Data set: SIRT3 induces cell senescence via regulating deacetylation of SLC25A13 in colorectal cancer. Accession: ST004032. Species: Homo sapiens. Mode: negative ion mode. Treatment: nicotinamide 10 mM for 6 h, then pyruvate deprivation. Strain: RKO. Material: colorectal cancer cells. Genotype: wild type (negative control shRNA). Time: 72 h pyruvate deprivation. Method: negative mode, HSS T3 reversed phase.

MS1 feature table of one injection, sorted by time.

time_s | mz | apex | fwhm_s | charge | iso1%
830 | 257.8452 | 3.2e5 | 5 | - | -
830 | 285.7796 | 2.9e5 | 4 | - | -
830 | 335.9106 | 2.8e5 | 5 | - | -
830 | 174.8621 | 2.7e5 | 7 | - | -
830 | 188.8567 | 2.7e5 | 11 | - | -
830 | 215.8444 | 2.6e5 | 6 | - | -
830 | 198.8629 | 2.5e5 | 5 | - | -
830 | 388.7984 | 2.5e5 | 7 | - | -
830 | 191.8447 | 2.4e5 | 9 | - | -
830 | 133.9217 | 2.4e5 | 8 | - | -
830 | 301.7261 | 2.3e5 | 4 | - | -
830 | 98.9372 | 2.1e5 | 6 | - | -
830 | 293.7401 | 2.1e5 | 4 | - | -
830 | 264.8580 | 2.0e5 | 8 | - | -
830 | 263.7710 | 2.0e5 | 7 | - | -
830 | 466.7922 | 1.9e5 | 14 | - | -
830 | 157.8991 | 1.9e5 | 4 | - | -
830 | 137.8900 | 1.8e5 | 4 | - | -
830 | 101.9319 | 5.6e5 | 5 | - | -
830 | 333.7675 | 5.2e5 | 6 | - | -
830 | 273.8260 | 5.1e5 | 10 | - | -
830 | 97.9294 | 3.6e5 | 9 | - | -
830 | 275.8228 | 3.5e5 | 22 | - | -
830 | 423.6761 | 3.1e5 | 5 | - | -
830 | 384.7644 | 2.7e5 | 6 | - | -
830 | 277.8200 | 2.6e5 | 7 | - | -
830 | 433.6920 | 2.5e5 | 3 | - | -
830 | 96.8360 | 2.1e5 | 10 | - | -
830 | 450.6940 | 2.0e5 | 4 | - | -
830 | 220.8477 | 2.0e5 | 9 | - | -
830 | 243.7539 | 1.8e5 | 5 | - | -
831 | 278.8398 | 6.6e5 | 7 | - | -
831 | 379.7850 | 4.2e5 | 12 | - | -
831 | 378.7769 | 3.6e5 | 12 | - | -
831 | 162.9120 | 3.4e5 | 12 | - | -
831 | 201.9045 | 3.4e5 | 12 | - | -
831 | 235.8425 | 3.0e5 | 5 | - | -
831 | 324.7508 | 2.8e5 | 9 | - | -
831 | 258.8554 | 2.6e5 | 11 | - | -
831 | 220.8127 | 2.3e5 | 8 | - | -
831 | 262.8574 | 2.1e5 | 18 | - | -
831 | 124.0497 | 2.1e5 | 40 | - | -
831 | 228.8523 | 2.0e5 | 9 | - | -
831 | 218.8158 | 2.0e5 | 9 | - | -
831 | 381.7849 | 1.8e5 | 7 | - | -
831 | 120.0548 | 1.7e5 | 20 | - | -
831 | 322.7538 | 1.6e5 | 7 | - | -
832 | 329.8371 | 2.3e5 | 9 | - | -
833 | 286.8954 | 2.1e5 | 7 | - | -
833 | 258.9006 | 1.7e5 | 5 | - | -
834 | 323.0272 | 3.4e5 | 30 | - | -
835 | 103.9183 | 1.7e6 | 6 | - | -
835 | 631.9359 | 1.7e6 | 13 | 1 | 32
835 | 336.8573 | 7.7e5 | 15 | - | -
835 | 453.7845 | 1.7e5 | 6 | - | -
836 | 163.9270 | 2.0e5 | 29 | - | -
836 | 338.4670 | 1.9e5 | 7 | - | -
837 | 297.8258 | 3.0e5 | 35 | - | -
837 | 132.8659 | 2.1e5 | 23 | - | -
838 | 187.8593 | 3.6e5 | 27 | - | -
838 | 197.8882 | 3.3e5 | 26 | - | -
838 | 134.0341 | 2.7e5 | 22 | - | -
838 | 189.8563 | 2.6e5 | 18 | - | -
838 | 108.0184 | 2.4e5 | 19 | - | -
839 | 207.9171 | 1.5e6 | 28 | - | -
839 | 109.0388 | 1.2e6 | 36 | - | -
839 | 125.0338 | 5.2e5 | 27 | - | -
839 | 107.0232 | 4.2e5 | 22 | - | -
839 | 305.8593 | 3.2e5 | 28 | - | -
839 | 82.0280 | 2.7e5 | 34 | - | -
839 | 123.0181 | 2.6e5 | 26 | - | -
839 | 148.0498 | 2.3e5 | 19 | - | -
839 | 204.8622 | 2.0e5 | 62 | - | -
839 | 92.0235 | 2.0e5 | 35 | - | -
839 | 93.0075 | 1.7e5 | 20 | - | -
840 | 103.9183 | 1.8e6 | 7 | - | -
840 | 214.8785 | 1.2e6 | 28 | - | -
840 | 224.9075 | 6.5e5 | 23 | - | -
840 | 86.0229 | 3.7e5 | 24 | - | -
840 | 164.0447 | 2.5e5 | 23 | - | -
840 | 138.0290 | 1.9e5 | 28 | - | -
840 | 96.8360 | 1.9e5 | 6 | - | -
840 | 127.0494 | 1.8e5 | 23 | - | -
841 | 216.8752 | 3.9e5 | 23 | - | -
841 | 122.0340 | 3.1e5 | 20 | - | -
841 | 195.9046 | 2.7e5 | 22 | - | -
842 | 91.0018 | 1.1e6 | 59 | - | -
842 | 155.0444 | 2.7e5 | 25 | - | -
842 | 98.9472 | 2.3e5 | 17 | - | -
842 | 180.0398 | 1.8e5 | 22 | - | -
842 | 314.8161 | 1.6e5 | 29 | - | -
843 | 119.0331 | 3.7e5 | 59 | - | -
843 | 140.0447 | 2.6e5 | 25 | - | -
844 | 96.9582 | 9.1e5 | 41 | - | -
844 | 324.8448 | 4.8e5 | 34 | - | -
844 | 152.0447 | 2.1e5 | 25 | - | -
845 | 136.0498 | 4.1e5 | 23 | - | -
847 | 278.8520 | 2.1e5 | 44 | - | -
848 | 101.0225 | 2.0e6 | 21 | - | -
848 | 88.0021 | 1.5e6 | 54 | - | -
